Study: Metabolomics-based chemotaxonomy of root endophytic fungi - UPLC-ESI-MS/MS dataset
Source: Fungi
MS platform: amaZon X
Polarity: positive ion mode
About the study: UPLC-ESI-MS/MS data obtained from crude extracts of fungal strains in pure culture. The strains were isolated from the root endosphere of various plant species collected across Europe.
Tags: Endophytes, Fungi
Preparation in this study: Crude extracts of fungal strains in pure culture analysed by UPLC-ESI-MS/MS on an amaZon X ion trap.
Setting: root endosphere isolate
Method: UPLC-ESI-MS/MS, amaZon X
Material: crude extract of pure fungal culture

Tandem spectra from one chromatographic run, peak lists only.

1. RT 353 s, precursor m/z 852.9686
[398.370,0.297]  [399.264,0.064]  [706.372,0.557]  [706.499,0.099]  [707.420,1.000]  [708.400,0.403]  [753.679,0.074]  [810.647,0.050]  [831.827,0.050]  [833.249,0.056]  [843.412,0.048]  [850.498,0.911]  [850.681,0.151]  [850.947,0.070]

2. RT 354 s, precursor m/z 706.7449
[380.358,0.062]  [381.311,0.053]  [390.366,0.064]  [398.297,0.536]  [399.336,0.286]  [543.398,0.054]  [560.311,1.000]  [561.299,0.786]  [562.350,0.215]  [584.711,0.055]  [660.889,0.056]  [661.980,0.066]  [688.322,0.181]  [689.319,0.057]

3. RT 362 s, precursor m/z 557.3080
[286.016,0.888]  [399.172,1.000]  [444.981,0.554]  [498.181,0.527]  [523.331,0.969]  [525.951,0.579]  [529.011,0.609]  [534.037,0.492]  [537.951,0.790]  [539.215,0.616]  [540.059,1.000]  [541.220,0.582]  [542.108,0.708]  [548.686,0.473]

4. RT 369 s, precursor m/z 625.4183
[487.166,0.119]  [488.124,1.000]  [489.163,0.223]  [565.879,0.161]  [577.644,0.118]  [578.112,0.188]  [579.690,0.163]  [580.179,0.119]  [598.911,0.112]  [607.031,0.218]  [607.172,0.116]  [608.041,0.229]  [609.056,0.162]  [611.477,0.113]

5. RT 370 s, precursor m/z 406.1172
[136.092,1.000]  [261.891,0.176]  [267.996,0.229]  [280.095,0.197]  [293.830,0.159]  [360.182,0.147]  [383.826,0.237]  [386.066,0.217]  [387.174,0.385]  [387.895,0.176]  [388.118,0.152]  [389.131,0.323]  [401.801,0.177]  [404.346,0.158]

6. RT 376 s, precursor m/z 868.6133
[577.147,0.282]  [706.297,0.338]  [755.041,0.290]  [759.710,0.346]  [804.694,0.391]  [807.379,0.514]  [822.997,0.463]  [836.426,0.344]  [843.106,0.331]  [849.421,1.000]  [850.278,0.455]  [850.461,0.370]  [851.366,0.307]  [866.459,0.337]

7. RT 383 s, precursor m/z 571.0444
[297.054,0.138]  [298.054,0.235]  [299.025,1.000]  [300.078,0.135]  [526.074,0.086]  [533.987,0.098]  [539.042,0.091]  [543.009,0.100]  [544.303,0.094]  [552.024,0.097]  [552.628,0.094]  [553.277,0.203]  [554.081,0.233]  [562.067,0.098]

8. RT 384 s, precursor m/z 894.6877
[528.772,0.312]  [749.324,1.000]  [765.241,0.311]  [783.570,0.289]  [787.617,0.425]  [788.463,0.340]  [794.273,0.266]  [846.636,0.401]  [847.725,0.264]  [857.772,0.257]  [861.934,0.262]  [874.099,0.267]  [875.019,0.462]  [875.903,0.377]

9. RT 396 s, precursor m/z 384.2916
[112.080,1.000]  [159.133,0.048]  [226.076,0.075]  [273.075,0.489]  [274.067,0.066]  [356.183,0.054]  [365.154,0.097]  [365.969,0.086]  [367.029,0.052]  [368.066,0.048]  [369.414,0.057]

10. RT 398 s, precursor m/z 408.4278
[123.134,0.048]  [137.054,1.000]  [233.009,0.126]  [273.100,0.357]

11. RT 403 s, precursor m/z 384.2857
[112.000,0.112]  [179.002,0.209]  [190.999,0.147]  [206.241,0.104]  [208.980,0.394]  [245.062,0.098]  [271.016,0.209]  [310.056,0.147]  [339.058,0.097]  [348.994,0.108]  [360.866,0.119]  [365.206,0.293]  [366.092,0.145]  [367.147,1.000]

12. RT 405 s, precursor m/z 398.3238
[241.023,0.687]  [253.140,0.340]  [309.955,0.250]  [327.238,0.335]  [338.012,0.291]  [338.933,0.282]  [354.349,0.292]  [363.210,0.306]  [379.173,0.539]  [381.202,1.000]  [384.309,0.302]  [392.944,0.286]  [394.356,0.380]  [396.308,0.332]

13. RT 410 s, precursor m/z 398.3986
[131.113,0.531]  [241.116,0.507]  [253.089,0.415]  [295.030,0.319]  [299.879,0.423]  [310.065,0.971]  [338.061,0.541]  [353.172,0.410]  [355.235,1.000]  [372.145,0.336]  [379.179,0.685]  [380.132,0.339]  [381.254,0.433]  [393.179,0.415]

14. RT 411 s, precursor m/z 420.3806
[136.053,1.000]  [137.095,0.899]  [149.036,0.099]  [200.116,0.085]  [250.021,0.154]  [255.012,0.144]  [268.066,0.099]  [283.132,0.076]  [285.132,0.283]  [306.985,0.081]  [319.960,0.103]  [360.030,0.073]  [400.964,0.098]  [403.159,0.185]

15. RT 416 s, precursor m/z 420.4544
[136.101,0.212]  [137.085,1.000]  [138.068,0.076]  [233.062,0.094]  [267.136,0.063]  [285.061,0.292]  [378.071,0.076]  [380.834,0.060]  [397.047,0.065]  [398.024,0.068]  [399.093,0.065]  [401.141,0.139]  [402.136,0.161]  [403.213,0.132]

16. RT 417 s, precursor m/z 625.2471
[325.132,0.253]  [462.194,0.601]  [488.087,1.000]  [489.040,0.493]  [566.068,0.318]  [579.487,0.312]  [580.064,0.256]  [596.750,0.226]  [603.653,0.394]  [606.154,0.336]  [606.953,0.456]  [608.008,0.560]  [608.176,0.325]  [609.095,0.241]

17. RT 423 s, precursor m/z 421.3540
[136.073,0.890]  [137.083,1.000]  [149.016,0.436]  [232.978,0.194]  [267.943,0.167]  [272.078,0.177]  [275.933,0.174]  [285.072,0.199]  [376.188,0.246]  [391.921,0.241]  [392.966,0.186]  [402.170,0.360]  [403.175,0.378]  [403.892,0.310]

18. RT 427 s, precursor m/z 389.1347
[163.087,0.097]  [190.996,0.110]  [193.146,0.076]  [195.115,0.074]  [213.053,0.146]  [219.053,0.244]  [223.024,0.778]  [237.055,0.329]  [241.000,0.117]  [251.066,0.080]  [268.997,1.000]  [270.033,0.167]  [343.120,0.082]  [365.678,0.106]

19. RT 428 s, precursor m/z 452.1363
[180.043,0.583]  [251.119,0.296]  [263.956,0.523]  [269.075,0.284]  [391.205,0.502]  [407.221,0.333]  [415.360,0.249]  [430.965,0.303]  [433.202,1.000]  [434.192,0.427]  [435.159,0.733]  [436.337,0.403]  [438.214,0.289]  [442.428,0.250]

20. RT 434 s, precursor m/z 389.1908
[223.067,0.713]  [235.040,0.172]  [241.042,0.234]  [269.032,1.000]  [271.023,0.298]  [334.152,0.227]  [360.226,0.208]  [365.662,0.232]  [366.665,0.208]  [369.248,0.542]  [369.982,0.331]  [370.436,0.322]  [371.171,0.293]  [372.976,0.231]

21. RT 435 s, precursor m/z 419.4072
[148.990,0.714]  [247.148,0.633]  [271.010,0.641]  [310.216,0.421]  [377.337,0.521]  [380.130,0.442]  [385.148,0.477]  [388.036,0.489]  [393.182,0.419]  [400.029,0.440]  [400.366,0.432]  [401.088,0.538]  [402.072,1.000]  [415.152,0.676]

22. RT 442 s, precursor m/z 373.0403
[190.883,0.053]  [213.059,0.083]  [221.111,0.055]  [223.013,0.226]  [237.172,0.047]  [269.032,1.000]  [270.015,0.107]  [352.963,0.041]  [354.164,0.141]  [355.070,0.096]  [355.678,0.044]  [356.111,0.043]

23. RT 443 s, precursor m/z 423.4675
[296.218,0.712]  [309.096,0.695]  [347.216,0.762]  [377.723,0.849]  [378.118,0.666]  [381.998,0.747]  [393.680,0.619]  [401.490,0.777]  [401.838,0.858]  [403.963,0.611]  [404.238,0.646]  [405.178,0.634]  [407.266,1.000]  [408.158,0.715]

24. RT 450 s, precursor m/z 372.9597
[129.058,0.347]  [223.073,0.295]  [240.971,0.506]  [243.053,0.305]  [259.161,0.279]  [269.061,1.000]  [274.138,0.299]  [325.135,0.366]  [346.086,0.344]  [351.983,0.302]  [354.238,0.773]  [355.052,0.905]  [356.186,0.490]  [365.150,0.404]

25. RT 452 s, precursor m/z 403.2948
[221.179,0.180]  [261.210,0.180]  [342.151,0.495]  [343.012,0.315]  [362.171,0.297]  [373.025,0.829]  [374.068,0.360]  [379.898,0.429]  [382.380,0.209]  [383.355,0.165]  [385.014,0.321]  [387.335,0.173]  [388.020,1.000]  [388.959,0.262]

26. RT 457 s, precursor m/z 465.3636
[175.053,0.067]  [180.057,0.116]  [194.909,0.080]  [217.062,0.457]  [219.047,1.000]  [220.166,0.091]  [235.047,0.219]  [302.981,0.055]  [335.355,0.059]  [405.117,0.056]  [419.123,0.087]  [445.713,0.077]  [446.971,0.093]  [447.177,0.071]

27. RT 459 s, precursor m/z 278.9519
[122.985,0.403]  [149.003,0.318]  [155.116,0.297]  [163.089,0.351]  [166.023,0.283]  [209.147,0.241]  [219.025,1.000]  [235.039,0.415]  [241.139,0.411]  [259.066,0.579]  [259.923,0.496]  [261.204,0.274]  [276.945,0.385]  [277.342,0.322]

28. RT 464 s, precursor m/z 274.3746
[102.131,0.098]  [106.121,0.152]  [144.125,0.230]  [173.178,0.064]  [175.054,0.071]  [228.233,0.088]  [229.139,0.078]  [230.241,0.057]  [253.910,0.063]  [255.078,0.257]  [256.230,1.000]  [257.196,0.120]  [258.025,0.065]  [261.022,0.073]

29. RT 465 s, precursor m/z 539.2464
[353.054,0.232]  [367.036,0.527]  [479.138,0.294]  [494.235,0.428]  [498.075,0.287]  [503.289,0.301]  [509.467,0.290]  [510.081,0.355]  [514.515,0.336]  [520.209,1.000]  [520.769,0.270]  [521.018,0.243]  [523.250,0.384]  [530.770,0.268]

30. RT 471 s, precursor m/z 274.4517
[102.086,0.130]  [106.116,0.091]  [144.008,0.275]  [161.178,0.091]  [163.202,0.099]  [183.045,0.094]  [219.959,0.103]  [230.274,0.129]  [245.204,0.124]  [246.800,0.100]  [255.214,0.792]  [255.868,0.202]  [256.249,1.000]  [257.182,0.158]

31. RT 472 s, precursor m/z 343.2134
[230.928,0.083]  [231.186,0.081]  [240.194,0.794]  [242.983,0.237]  [244.930,1.000]  [264.991,0.077]  [282.274,0.080]  [284.244,0.134]  [295.959,0.081]  [299.039,0.094]  [325.286,0.351]  [326.310,0.083]  [327.054,0.109]  [328.040,0.159]

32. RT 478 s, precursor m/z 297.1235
[183.083,0.771]  [184.074,0.061]  [185.137,1.000]  [186.051,0.089]  [267.138,0.109]  [268.070,0.056]  [277.260,0.053]  [279.183,0.188]  [280.175,0.042]

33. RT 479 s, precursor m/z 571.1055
[468.033,0.079]  [483.956,0.230]  [484.913,0.229]  [511.044,0.327]  [511.989,0.208]  [513.125,0.072]  [523.796,0.101]  [539.001,0.263]  [540.005,0.122]  [540.931,0.127]  [553.241,0.107]  [555.984,1.000]  [556.974,0.374]  [569.395,0.088]

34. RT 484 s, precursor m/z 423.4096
[209.248,0.103]  [223.038,0.124]  [277.113,0.087]  [284.074,0.099]  [295.093,0.296]  [297.148,0.136]  [335.162,0.108]  [351.080,0.091]  [352.092,0.149]  [369.122,0.197]  [389.209,0.102]  [405.201,1.000]  [405.389,0.138]  [406.183,0.408]

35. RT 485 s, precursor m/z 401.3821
[129.084,0.104]  [183.022,0.058]  [201.064,1.000]  [202.076,0.109]  [311.129,0.249]  [329.124,0.276]  [329.890,0.044]  [383.159,0.095]

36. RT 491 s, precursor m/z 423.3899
[283.128,0.136]  [295.101,0.108]  [351.078,0.146]  [369.058,0.103]  [377.927,0.120]  [382.139,0.138]  [387.154,0.115]  [388.151,0.105]  [404.205,0.154]  [405.204,1.000]  [406.093,0.113]  [406.298,0.240]  [406.931,0.109]  [415.335,0.105]

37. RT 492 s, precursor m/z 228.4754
[128.146,0.158]  [169.084,1.000]  [172.156,0.506]  [180.927,0.053]  [186.864,0.298]  [187.990,0.141]  [191.222,0.077]  [192.241,0.250]  [198.866,0.350]  [199.926,0.064]  [208.959,0.156]  [209.154,0.107]  [225.927,0.267]

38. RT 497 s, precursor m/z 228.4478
[121.146,0.177]  [150.879,0.141]  [170.178,0.145]  [173.051,0.077]  [181.082,0.051]  [185.927,0.149]  [186.939,1.000]  [191.128,0.853]  [192.124,0.308]  [209.108,0.731]  [210.234,0.160]  [211.185,0.120]  [226.210,0.186]

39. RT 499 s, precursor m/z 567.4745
[341.108,0.664]  [369.084,0.833]  [395.120,1.000]  [396.143,0.302]  [421.161,0.749]  [422.116,0.209]  [467.274,0.210]  [486.730,0.264]  [522.200,0.427]  [523.129,0.226]  [527.235,0.242]  [548.908,0.305]  [550.327,0.212]  [560.487,0.297]

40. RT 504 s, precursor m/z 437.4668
[228.189,0.046]  [303.080,1.000]  [304.042,0.114]  [419.214,0.108]  [421.297,0.050]

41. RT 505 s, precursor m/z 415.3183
[119.134,1.000]  [120.153,0.055]  [127.019,0.072]  [133.107,0.158]  [247.068,0.062]  [259.061,0.049]  [277.078,0.156]  [279.099,0.078]  [295.055,0.364]  [397.123,0.131]

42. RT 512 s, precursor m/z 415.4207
[117.158,0.042]  [119.123,1.000]  [120.154,0.148]  [127.066,0.149]  [133.087,0.186]  [247.003,0.051]  [259.054,0.078]  [277.123,0.111]  [279.135,0.042]  [295.071,0.384]  [296.045,0.101]  [397.153,0.130]

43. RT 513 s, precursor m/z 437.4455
[280.022,0.075]  [283.230,0.109]  [300.165,0.072]  [303.077,1.000]  [304.113,0.309]  [334.112,0.062]  [373.243,0.090]  [377.127,0.074]  [407.200,0.079]  [415.144,0.131]  [417.004,0.148]  [419.206,0.254]  [420.048,0.070]  [420.237,0.085]

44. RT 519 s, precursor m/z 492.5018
[184.084,0.287]  [474.267,1.000]  [475.271,0.311]  [476.300,0.053]

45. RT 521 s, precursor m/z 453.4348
[173.078,0.223]  [239.119,0.394]  [240.186,1.000]  [283.928,0.287]  [336.067,0.261]  [375.293,0.259]  [421.429,0.234]  [425.056,0.257]  [427.191,0.322]  [434.917,0.336]  [435.245,0.478]  [436.275,0.367]  [437.047,0.440]  [437.237,0.295]

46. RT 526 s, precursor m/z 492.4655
[184.054,0.219]  [287.068,0.068]  [428.331,0.046]  [450.226,0.050]  [456.280,0.041]  [463.107,0.041]  [470.143,0.060]  [472.835,0.042]  [473.247,0.071]  [474.257,1.000]  [475.234,0.273]  [475.442,0.053]  [475.769,0.043]  [476.334,0.057]

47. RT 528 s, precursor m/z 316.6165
[102.126,0.522]  [120.146,0.944]  [216.108,0.182]  [216.946,0.748]  [251.991,0.130]  [257.240,0.194]  [270.232,0.207]  [272.275,0.437]  [279.167,0.128]  [282.236,0.493]  [285.968,0.142]  [287.710,0.141]  [297.246,1.000]  [300.322,0.426]

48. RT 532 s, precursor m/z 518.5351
[184.037,1.000]  [500.260,0.831]  [501.259,0.186]  [502.256,0.046]

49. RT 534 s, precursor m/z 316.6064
[106.106,0.402]  [174.084,0.186]  [213.041,0.228]  [216.957,0.546]  [217.885,0.245]  [231.209,0.278]  [238.259,0.212]  [268.998,0.252]  [270.058,0.295]  [273.977,0.210]  [297.326,1.000]  [298.096,0.647]  [299.128,0.426]  [312.176,0.238]

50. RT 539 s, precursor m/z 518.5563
[184.053,0.975]  [185.036,0.058]  [500.285,1.000]  [500.560,0.074]  [501.262,0.406]  [502.177,0.084]

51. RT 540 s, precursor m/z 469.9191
[236.107,0.078]  [255.033,0.185]  [351.109,0.045]  [365.164,0.102]  [367.137,0.041]  [409.214,0.054]  [409.973,0.044]  [450.321,0.058]  [451.100,0.133]  [451.384,0.054]  [452.316,1.000]  [453.339,0.314]  [454.401,0.047]

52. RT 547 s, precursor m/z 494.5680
[184.048,1.000]  [476.321,0.925]  [477.287,0.223]  [478.346,0.043]

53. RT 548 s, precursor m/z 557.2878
[513.011,0.085]  [525.013,0.375]  [526.017,0.224]  [527.029,0.089]  [539.010,1.000]  [540.001,0.344]  [541.036,0.098]

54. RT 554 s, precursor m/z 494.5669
[184.063,0.245]  [476.287,1.000]  [477.251,0.230]  [478.328,0.041]

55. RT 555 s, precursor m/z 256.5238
[126.085,0.203]  [173.178,0.341]  [185.084,0.328]  [199.164,0.360]  [200.209,0.260]  [213.084,0.446]  [213.991,0.234]  [223.272,0.369]  [228.089,0.351]  [233.782,0.424]  [237.088,1.000]  [241.303,0.366]  [241.866,0.395]  [251.772,0.529]

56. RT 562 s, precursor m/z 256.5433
[135.992,0.323]  [198.975,0.146]  [200.951,0.151]  [213.115,0.144]  [214.017,0.181]  [219.166,0.337]  [226.116,0.147]  [231.880,0.254]  [233.781,0.641]  [235.116,0.176]  [236.769,0.189]  [237.105,1.000]  [238.130,0.288]  [239.229,0.156]

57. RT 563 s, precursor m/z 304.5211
[149.084,0.219]  [212.232,1.000]  [215.017,0.172]  [244.930,0.133]  [256.989,0.108]  [274.786,0.105]  [275.989,0.543]  [276.769,0.199]  [277.081,0.256]  [280.720,0.117]  [281.788,0.136]  [285.232,0.332]  [286.177,0.115]  [289.159,0.145]

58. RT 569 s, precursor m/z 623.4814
[369.083,0.300]  [423.157,0.923]  [424.234,0.277]  [441.133,0.243]  [477.265,0.681]  [478.299,0.131]  [495.144,0.263]  [496.170,0.180]  [551.135,0.923]  [552.177,0.200]  [553.040,0.103]  [569.165,1.000]  [570.167,0.251]  [604.193,0.123]

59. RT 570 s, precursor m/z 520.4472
[184.053,1.000]  [185.043,0.048]  [502.274,0.943]  [503.249,0.244]  [503.437,0.054]  [504.417,0.085]

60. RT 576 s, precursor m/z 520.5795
[184.058,0.201]  [502.306,1.000]  [503.276,0.300]
